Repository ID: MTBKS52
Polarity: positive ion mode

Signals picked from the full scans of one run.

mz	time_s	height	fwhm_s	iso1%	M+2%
567.557	1024	5.3e1	5	-	-
391.287	1024	4.5e1	5	-	-
273.161	1024	2.4e1	7	-	-
102.093	1024	1.9e1	3	-	-
479.425	1024	1.8e1	5	-	-
536.506	1024	6.8e1	6	-	-
694.696	1024	5.6e1	5	-	-
413.271	1024	5.0e1	13	-	-
586.508	1024	4.7e1	4	-	-
487.366	1024	3.8e1	5	-	-
685.633	1024	3.5e1	5	-	-
511.499	1024	3.2e1	6	-	-
611.634	1024	3.2e1	4	-	-
313.238	1024	3.0e1	5	-	-
531.461	1024	2.6e1	6	-	-
451.385	1024	1.5e1	7	-	-
686.641	1025	6.2e1	4	-	-
643.582	1025	5.9e1	3	-	-
746.717	1025	5.0e1	3	-	-
522.502	1025	4.9e1	5	-	-
532.477	1025	4.2e1	6	-	-
521.479	1025	3.9e1	9	-	-
529.418	1025	2.7e1	7	-	-
528.548	1025	2.4e1	7	-	-
516.440	1025	1.9e1	4	-	-
579.561	1025	7.0e1	6	-	-
540.547	1025	6.9e1	3	-	-
644.598	1025	6.9e1	9	-	-
602.564	1025	6.3e1	4	-	-
657.603	1025	5.7e1	5	-	-
534.488	1025	5.4e1	3	-	-
589.533	1025	4.9e1	3	-	-
615.541	1025	4.9e1	9	-	-
684.623	1025	4.5e1	5	-	-
738.688	1025	3.4e1	5	-	-
558.496	1025	2.7e1	3	-	-
355.272	1025	2.2e1	5	-	-
111.018	1025	1.6e1	6	-	-
659.620	1026	5.7e1	8	-	-
523.488	1026	4.3e1	6	-	-
617.555	1026	7.0e1	5	-	-
635.624	1026	6.7e1	6	-	-
658.611	1026	6.7e1	8	-	-
591.554	1026	6.3e1	7	-	-
553.535	1026	5.5e1	6	-	-
656.603	1026	5.4e1	12	-	-
443.328	1026	4.4e1	13	-	-
718.700	1026	4.4e1	5	-	-
669.596	1026	3.6e1	6	-	-
742.706	1026	3.2e1	5	-	-
569.582	1026	3.0e1	7	-	-
526.433	1026	2.8e1	5	-	-
543.435	1026	1.9e1	3	-	-
486.502	1026	1.7e1	6	-	-
647.621	1027	7.3e1	7	-	-
182.189	1027	6.5e1	24	-	-
663.644	1027	6.4e1	7	-	-
570.597	1027	4.1e1	7	-	-
561.503	1027	4.1e1	8	-	-
559.490	1027	3.7e1	11	-	-
724.683	1027	3.6e1	7	-	-
533.478	1027	3.3e1	7	-	-
484.491	1027	1.9e1	3	-	-
470.472	1027	1.9e1	5	-	-
656.594	1027	6.1e1	4	-	-
563.516	1027	5.6e1	9	-	-
689.658	1027	5.0e1	5	-	-
670.631	1027	4.5e1	5	-	-
699.640	1027	3.9e1	5	-	-
545.468	1027	3.6e1	7	-	-
509.486	1027	3.0e1	5	-	-
761.743	1027	2.0e1	6	-	-
615.556	1028	5.1e1	6	-	-
401.290	1028	4.3e1	12	-	-
539.520	1028	4.0e1	4	-	-
732.723	1028	3.9e1	3	-	-
667.577	1028	3.2e1	6	-	-
635.613	1028	6.9e1	3	-	-
577.545	1028	6.7e1	11	-	-
688.664	1028	5.3e1	4	-	-
520.483	1028	4.8e1	5	-	-
445.314	1028	4.5e1	6	-	-
715.665	1028	2.7e1	4	-	-
619.592	1029	7.2e1	9	-	-
631.580	1029	5.7e1	8	-	-
524.515	1029	5.2e1	2	-	-
530.457	1029	2.1e1	5	-	-
502.424	1029	2.0e1	7	-	-
475.399	1029	1.6e1	6	-	-
136.019	1029	1.5e1	3	-	-
581.570	1029	6.3e1	8	-	-
526.523	1029	5.5e1	9	-	-
441.299	1029	5.2e1	4	-	-
601.528	1029	4.9e1	4	-	-
146.980	1029	4.4e1	21	-	-
725.669	1029	3.1e1	6	-	-
844.636	1029	2.8e1	3	-	-
534.498	1030	5.5e1	4	-	-
546.494	1030	4.8e1	7	-	-
730.680	1030	3.8e1	2	-	-
760.738	1030	3.3e1	6	-	-
526.411	1030	2.8e1	6	-	-
527.535	1030	2.3e1	5	-	-
479.435	1030	1.4e1	5	-	-
588.548	1030	6.4e1	8	-	-
673.630	1030	5.6e1	11	-	-
706.520	1030	4.2e1	5	-	-
681.473	1030	4.1e1	5	-	-
506.453	1030	3.3e1	4	-	-
571.472	1030	3.2e1	3	-	-
614.560	1031	5.5e1	4	-	-
687.636	1031	4.8e1	12	-	-
525.508	1031	4.3e1	3	-	-
487.367	1031	3.5e1	3	-	-
489.342	1031	2.3e1	6	-	-
419.316	1031	6.2e1	17	-	-
589.537	1031	6.1e1	17	-	-
628.575	1031	5.7e1	6	-	-
670.613	1031	5.5e1	5	-	-
600.546	1031	4.7e1	5	-	-
587.521	1031	4.5e1	6	-	-
701.400	1031	4.3e1	4	-	-
685.633	1031	4.1e1	5	-	-
547.486	1031	4.1e1	3	-	-
401.281	1031	3.4e1	6	-	-
129.987	1031	2.0e1	12	-	-
265.964	1031	1.9e1	5	-	-
763.750	1031	1.7e1	5	-	-
536.507	1032	7.0e1	10	-	-
657.606	1032	5.1e1	4	-	-
399.311	1032	4.9e1	11	-	-
625.561	1032	4.6e1	4	-	-
611.630	1032	4.4e1	3	-	-
406.338	1032	2.9e1	4	-	-
250.178	1032	2.0e1	3	-	-
500.514	1032	1.8e1	4	-	-
577.538	1032	6.9e1	9	-	-
537.509	1032	4.7e1	16	-	-
429.324	1032	3.0e1	5	-	-
103.958	1032	2.4e1	10	-	-
665.650	1033	5.0e1	3	-	-
549.517	1033	4.3e1	4	-	-
726.669	1033	3.6e1	6	-	-
313.232	1033	2.8e1	13	-	-
766.740	1033	2.1e1	5	-	-
124.087	1033	1.5e1	6	-	-
686.645	1033	5.7e1	5	-	-
539.527	1033	4.7e1	5	-	-
682.635	1033	4.7e1	5	-	-
421.334	1033	3.1e1	8	-	-
440.365	1033	2.3e1	7	-	-
495.466	1033	1.8e1	3	-	-
647.619	1034	7.1e1	4	-	-
675.648	1034	5.0e1	6	-	-
698.649	1034	4.9e1	7	-	-
705.526	1034	3.7e1	3	-	-
102.127	1034	3.4e1	16	-	-
355.279	1034	3.0e1	9	-	-
511.490	1034	2.9e1	7	-	-
581.575	1034	6.8e1	4	-	-
522.499	1034	6.1e1	13	-	-
675.636	1034	5.8e1	8	-	-
661.637	1034	5.4e1	7	-	-
443.332	1034	5.1e1	20	-	-
546.485	1034	4.9e1	5	-	-
655.584	1034	4.3e1	7	-	-
441.295	1034	4.2e1	3	-	-
721.733	1034	3.4e1	4	-	-
528.540	1034	2.8e1	5	-	-
497.482	1034	2.3e1	6	-	-
136.021	1034	1.8e1	7	-	-
336.309	1034	1.3e1	7	-	-
615.546	1035	5.2e1	6	-	-
685.630	1035	4.7e1	14	-	-
487.359	1035	4.6e1	3	-	-
748.719	1035	3.7e1	13	-	-
715.657	1035	3.7e1	4	-	-
669.601	1035	3.7e1	3	-	-
705.682	1035	3.3e1	4	-	-
424.341	1035	1.8e1	4	-	-
574.528	1036	7.2e1	18	-	-
642.582	1036	6.9e1	14	-	-
554.558	1036	6.7e1	5	-	-
561.501	1036	6.5e1	7	-	-
599.523	1036	5.7e1	5	-	-
567.558	1036	5.0e1	6	-	-
521.480	1036	3.3e1	7	-	-
529.452	1036	3.0e1	4	-	-
533.353	1036	2.1e1	2	-	-
649.642	1036	6.6e1	5	-	-
614.548	1036	6.0e1	14	-	-
575.533	1036	4.9e1	4	-	-
357.258	1036	4.6e1	6	-	-
712.670	1036	3.9e1	6	-	-
413.276	1036	3.9e1	9	-	-
518.463	1036	3.3e1	8	-	-
406.331	1036	3.0e1	6	-	-
265.970	1036	2.8e1	3	-	-
504.438	1036	2.3e1	4	-	-
753.701	1036	2.3e1	5	-	-
